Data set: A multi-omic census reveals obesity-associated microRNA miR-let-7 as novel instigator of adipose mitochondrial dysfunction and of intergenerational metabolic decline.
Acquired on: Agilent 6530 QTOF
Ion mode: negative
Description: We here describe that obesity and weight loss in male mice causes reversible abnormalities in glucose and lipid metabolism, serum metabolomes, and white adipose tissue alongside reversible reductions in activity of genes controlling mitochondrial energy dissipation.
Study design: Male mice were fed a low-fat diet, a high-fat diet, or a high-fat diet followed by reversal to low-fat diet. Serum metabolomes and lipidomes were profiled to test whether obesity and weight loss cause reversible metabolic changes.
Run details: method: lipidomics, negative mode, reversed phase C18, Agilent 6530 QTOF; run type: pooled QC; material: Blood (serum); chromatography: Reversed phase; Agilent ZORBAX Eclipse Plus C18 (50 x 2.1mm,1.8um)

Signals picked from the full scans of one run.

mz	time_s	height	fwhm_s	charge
702.616	488	7.4e3	6	1
666.639	488	1.2e4	6	1
729.638	488	4.8e3	7	1
752.676	489	3.4e3	9	-
670.590	491	1.1e4	7	1
748.606	491	5.7e3	7	1
634.614	491	5.4e3	7	1
694.634	492	3.7e4	7	1
697.620	492	6.2e3	7	-
736.680	501	3.7e3	8	1
711.655	504	5.1e3	6	-
740.674	508	3.2e3	12	1
694.634	510	4.8e3	8	-
738.661	510	4.8e3	7	1
708.650	510	8.8e4	6	1
711.631	510	1.3e4	6	1
648.628	510	1.2e4	7	1
762.622	510	1.1e4	7	1
684.605	511	2.6e4	6	1
724.680	521	3.9e3	8	1
711.665	522	4.0e3	7	1
722.665	523	3.4e3	11	1
738.697	538	6.0e3	8	1
209.004	575	3.5e3	189	-
374.993	575	3.2e3	309	-
141.113	593	3.2e4	3	-
456.996	595	3.5e3	267	1
300.010	635	3.5e3	288	-
422.131	638	3.4e3	281	-
775.612	638	3.5e3	17	1
141.113	640	3.4e4	15	-
283.032	649	3.6e3	50	-
141.113	658	3.5e4	13	-
265.148	668	4.7e3	45	-
141.113	670	3.7e4	19	-
309.175	674	3.4e3	43	-
277.184	678	3.9e3	52	-
305.215	678	5.7e3	14	-
141.113	688	3.6e4	7	-
283.033	701	3.6e3	63	-
141.113	712	3.5e4	7	-
464.015	712	3.6e3	297	-
288.010	720	3.3e3	2	-
141.113	729	3.6e4	15	-
288.016	743	3.3e3	7	-
305.216	746	4.3e3	5	-
305.215	756	4.3e3	3	-
287.994	764	3.9e3	3	-
288.026	764	3.7e3	3	-
288.011	785	4.4e3	4	-
288.014	796	5.1e3	21	-
287.994	817	5.2e3	5	-
288.027	817	4.8e3	5	-
288.013	829	5.3e3	21	-
141.113	839	3.8e4	6	-
287.994	843	5.3e3	5	-
